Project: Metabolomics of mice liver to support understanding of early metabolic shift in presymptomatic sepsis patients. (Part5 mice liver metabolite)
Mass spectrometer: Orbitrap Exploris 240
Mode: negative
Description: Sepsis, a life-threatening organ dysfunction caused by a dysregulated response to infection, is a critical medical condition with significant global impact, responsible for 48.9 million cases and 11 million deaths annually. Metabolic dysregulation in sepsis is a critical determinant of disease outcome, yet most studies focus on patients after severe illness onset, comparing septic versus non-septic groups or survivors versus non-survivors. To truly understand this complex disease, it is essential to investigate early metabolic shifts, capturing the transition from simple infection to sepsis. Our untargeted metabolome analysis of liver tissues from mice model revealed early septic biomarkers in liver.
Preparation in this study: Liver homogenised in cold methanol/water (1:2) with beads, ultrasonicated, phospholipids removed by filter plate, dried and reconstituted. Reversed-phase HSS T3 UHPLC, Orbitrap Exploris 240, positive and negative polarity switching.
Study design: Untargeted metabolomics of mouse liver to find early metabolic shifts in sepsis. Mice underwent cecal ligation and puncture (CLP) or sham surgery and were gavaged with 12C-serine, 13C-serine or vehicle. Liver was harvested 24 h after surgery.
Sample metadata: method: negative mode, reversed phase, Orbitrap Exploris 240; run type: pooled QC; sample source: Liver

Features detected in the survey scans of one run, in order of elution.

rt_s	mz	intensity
88	239.929	1.7e5
88	417.917	1.4e5
88	267.994	1.4e5
88	142.051	1.2e5
88	241.926	9.0e4
88	266.088	7.4e4
88	258.979	6.0e4
88	116.072	5.3e4
88	215.997	4.6e4
88	262.935	4.2e4
88	371.911	3.8e4
89	580.850	4.0e4
90	230.023	4.5e4
90	344.947	2.5e5
90	273.910	2.3e5
90	237.934	2.3e5
90	354.976	1.9e5
90	346.944	1.6e5
90	275.907	1.6e5
90	247.962	1.4e5
90	119.035	1.2e5
90	319.000	1.1e5
90	365.005	1.1e5
90	308.971	9.9e4
90	356.973	6.2e4
90	380.924	3.8e4
90	336.052	3.7e4
91	217.866	2.5e5
91	227.894	2.1e5
91	127.870	2.0e5
91	197.902	1.7e5
91	229.874	1.2e5
91	219.845	1.2e5
91	207.837	1.1e5
91	205.840	1.1e5
91	178.880	8.6e4
91	221.842	7.5e4
91	123.902	6.1e4
91	199.899	5.7e4
91	231.871	5.4e4
91	219.863	5.0e4
91	163.847	4.4e4
91	153.913	4.4e4
91	238.875	4.3e4
91	161.850	4.1e4
91	209.834	3.9e4
91	223.902	3.7e4
91	141.913	3.5e4
92	170.941	1.8e5
92	130.062	1.7e5
92	233.930	1.3e5
92	99.009	1.3e5
92	160.893	1.1e5
92	153.982	1.0e5
92	549.168	1.0e5
92	161.894	5.9e4
92	129.019	5.8e4
93	191.020	2.6e5
93	287.002	2.4e5
93	232.931	2.1e5
93	216.099	1.8e5
93	479.000	1.7e5
93	208.986	1.6e5
93	188.941	1.6e5
93	203.067	1.5e5
93	111.009	1.5e5
93	142.999	1.4e5
93	145.062	1.3e5
93	403.183	9.9e4
93	229.937	8.8e4
93	143.952	7.9e4
93	157.931	7.9e4
93	175.942	7.8e4
93	154.947	7.8e4
93	185.947	7.5e4
93	185.057	6.9e4
93	197.940	5.4e4
93	128.035	5.2e4
93	85.030	5.1e4
93	189.940	5.1e4
93	142.051	5.1e4
93	210.983	5.0e4
93	229.083	4.8e4
93	186.934	4.4e4
93	141.936	4.0e4
93	299.919	3.7e4
94	254.015	2.2e5
94	315.885	1.0e5
94	355.009	9.8e4
94	289.937	6.9e4
94	253.131	5.8e4
94	325.914	5.7e4
94	236.005	5.5e4
94	279.908	5.4e4
94	335.943	4.1e4
94	290.088	3.6e4
95	317.882	5.5e4
96	221.902	1.5e5
96	222.910	1.5e5
96	232.939	1.1e5
96	71.014	8.9e4
96	257.879	6.6e4
96	177.913	5.9e4
96	159.011	5.7e4
96	306.899	4.6e4
96	332.864	4.4e4
96	259.876	4.3e4
96	224.907	4.2e4
96	390.870	4.1e4
96	278.904	3.5e4
97	125.018	1.5e5
97	339.838	1.4e5
97	228.081	9.0e4
97	341.835	4.8e4
97	207.051	8.9e4
100	255.822	5.9e4
100	257.819	5.6e4
101	249.055	4.9e4
101	133.907	4.5e4
102	221.842	1.1e5
103	207.837	2.6e5
103	205.840	2.4e5
103	161.850	9.8e4
103	163.847	9.6e4
103	293.885	5.8e4
103	123.878	4.7e4
103	143.884	4.0e4
103	219.845	1.6e5
103	163.941	1.4e5
103	265.890	4.1e4
104	179.936	1.1e5
104	134.988	1.1e5
104	511.793	1.0e5
104	187.874	8.8e4
104	231.871	7.4e4
104	494.790	6.3e4
104	303.913	5.7e4
104	169.907	4.2e4
104	252.916	3.7e4
104	315.864	3.6e4
105	199.899	1.3e5
105	465.787	1.0e5
105	219.863	8.1e4
105	223.902	7.8e4
105	209.834	7.8e4
105	189.870	7.2e4
105	338.859	6.0e4
105	275.918	5.7e4
105	141.913	4.2e4
105	125.899	4.0e4
106	136.863	2.1e5
106	201.136	1.4e5
106	98.907	6.7e4
106	145.941	5.4e4
106	453.786	4.8e4
106	163.929	4.3e4
106	196.073	3.9e4
106	344.866	1.0e5
106	308.864	4.9e4
106	416.796	3.6e4
107	230.115	1.5e5
108	129.867	7.0e4
108	238.875	6.8e4
108	248.903	5.9e4
108	213.873	5.4e4
108	656.715	4.6e4
108	352.854	3.9e4
108	463.794	3.6e4
108	304.869	1.9e5
108	348.859	1.8e5
108	123.902	1.2e5
108	153.913	1.1e5
108	322.044	1.0e5
108	133.907	8.1e4
108	274.859	7.4e4
108	91.912	6.4e4
108	254.982	5.6e4
108	226.901	4.5e4
108	220.909	4.4e4
108	205.936	4.0e4
109	126.881	2.3e5
109	101.941	1.1e5
109	229.937	5.4e4
109	242.934	5.3e4
109	273.972	5.1e4
109	158.908	4.8e4
110	400.055	2.3e5
110	361.136	2.1e5
110	446.061	2.0e5
110	419.933	1.9e5
110	250.965	1.9e5
110	136.910	1.9e5
110	328.982	1.8e5
110	128.878	1.8e5
110	253.970	1.3e5
110	241.944	1.2e5
110	349.868	1.1e5
110	143.935	1.0e5
110	582.866	8.7e4
110	242.015	8.3e4
110	243.941	8.2e4
110	407.932	7.8e4
110	373.927	7.0e4
110	653.940	6.9e4
110	374.987	6.8e4
110	307.000	6.6e4
110	240.937	6.4e4
110	258.999	6.2e4
110	378.929	6.0e4
110	232.041	5.8e4
110	289.957	5.4e4
110	218.013	5.4e4
110	103.920	5.1e4
110	92.920	5.0e4
110	252.962	5.0e4
110	286.957	4.1e4
110	89.941	4.1e4
110	234.007	3.9e4
110	187.889	3.5e4
111	164.895	5.8e4
111	318.953	5.6e4
111	213.918	5.3e4
111	416.142	4.6e4
111	188.888	3.8e4
111	146.931	3.5e4
111	276.139	1.7e5
111	159.894	8.9e4
111	158.893	5.5e4
111	190.888	5.1e4
112	162.893	1.3e5
112	665.215	1.1e5
112	156.895	8.6e4
112	711.221	7.8e4
112	236.930	7.1e4
112	246.965	3.7e4
113	307.856	1.1e5
113	210.885	7.5e4
113	656.715	3.9e4
113	336.859	2.1e5
113	180.900	2.0e5
113	381.091	8.2e4
113	182.897	6.7e4
113	334.838	6.6e4
113	149.887	6.0e4
113	188.933	4.8e4
113	482.790	4.0e4
113	328.828	4.0e4
113	258.916	3.8e4
114	326.830	8.7e4
114	348.026	7.4e4
114	193.877	6.6e4
114	248.887	6.5e4
114	197.890	6.4e4
114	207.976	4.5e4
114	173.093	4.2e4
115	272.173	1.7e5
115	239.903	1.3e5
115	257.914	7.4e4
115	138.907	6.4e4
115	153.900	6.3e4
115	212.882	5.3e4
115	207.919	3.7e4
115	141.868	3.5e4
115	126.881	2.5e5
115	170.871	2.1e5
115	229.874	2.0e5
115	172.868	1.4e5
115	183.848	1.3e5
115	272.958	9.4e4
115	185.845	9.0e4
115	238.858	8.5e4
115	189.858	8.3e4
115	304.984	7.1e4
115	240.855	5.3e4
116	164.836	1.9e5
116	256.955	1.5e5
116	187.861	1.4e5
116	305.992	1.1e5
116	128.035	8.8e4
116	258.978	8.1e4
116	295.963	5.7e4
116	168.836	5.4e4
116	228.960	5.2e4
116	210.950	5.0e4
116	172.830	4.8e4
118	281.046	1.9e5
118	438.927	8.0e4
118	159.869	7.4e4
118	178.880	6.0e4
118	483.924	5.1e4
118	437.919	5.0e4
118	376.136	4.5e4
118	229.048	4.3e4
118	340.943	2.4e5
118	353.913	2.2e5
118	321.930	2.1e5
118	395.953	1.4e5
118	315.941	1.2e5
118	350.971	1.0e5
118	325.970	9.6e4
118	405.981	9.5e4
118	357.907	7.0e4
118	335.999	6.6e4
118	239.077	6.5e4
118	331.199	3.9e4
118	377.948	3.8e4
120	255.822	7.8e4
120	221.842	1.3e5
120	257.819	6.5e4
121	265.851	4.4e4
121	275.880	3.8e4
122	219.845	2.0e5
122	163.847	1.1e5
122	209.834	1.0e5
122	153.913	9.4e4
122	129.936	7.4e4
122	213.873	6.2e4
122	197.808	5.8e4
122	123.878	4.9e4
122	143.884	4.9e4
122	293.885	4.5e4
122	195.811	4.4e4
122	165.844	4.2e4
122	228.846	3.6e4
123	199.899	1.4e5
123	161.850	1.1e5
123	187.874	1.1e5
123	123.902	1.1e5
123	129.867	8.7e4
123	189.870	8.0e4
123	223.902	6.9e4
123	238.875	6.8e4
123	133.907	6.7e4
123	656.715	6.5e4
123	248.903	6.0e4
123	148.879	5.9e4
123	303.913	5.5e4
123	265.890	4.8e4
123	91.912	4.6e4
123	144.923	4.4e4
123	252.916	4.3e4
123	275.919	4.3e4
123	220.909	4.2e4
123	141.913	4.0e4
123	155.909	3.9e4
123	169.907	3.7e4
123	221.947	3.7e4
123	145.881	3.5e4
123	463.793	3.5e4
124	187.072	1.5e5
124	249.055	3.6e4
125	233.947	1.1e5
125	367.869	5.9e4
125	535.830	4.7e4
125	169.899	4.7e4
125	196.957	3.8e4
126	243.968	2.6e5
126	188.949	2.4e5
126	268.978	1.9e5
126	187.978	1.9e5
126	229.952	1.6e5
126	346.880	1.5e5
126	89.028	1.5e5
126	332.900	1.4e5
126	144.959	1.4e5
126	227.937	1.4e5
126	313.004	1.4e5
126	229.972	1.2e5
126	214.897	1.2e5
126	203.014	1.1e5
126	89.027	1.1e5
126	376.927	9.9e4
126	91.029	9.6e4
126	185.963	9.3e4
126	234.976	8.1e4
126	115.021	7.5e4
126	306.936	7.2e4
126	221.012	7.1e4
126	464.942	7.0e4
126	87.009	6.9e4
126	227.973	6.4e4
126	173.963	6.4e4
126	183.947	6.3e4
126	375.918	6.0e4
126	242.979	5.8e4
126	201.038	5.2e4
126	300.937	5.2e4
126	304.935	4.9e4
126	303.936	4.9e4
126	322.871	4.8e4
126	71.014	4.8e4
126	89.020	4.6e4
126	189.957	4.4e4
126	410.888	4.3e4
126	308.938	4.2e4
126	176.925	3.8e4
126	240.984	3.7e4
126	133.014	3.6e4
126	216.894	7.5e4
126	188.921	7.3e4
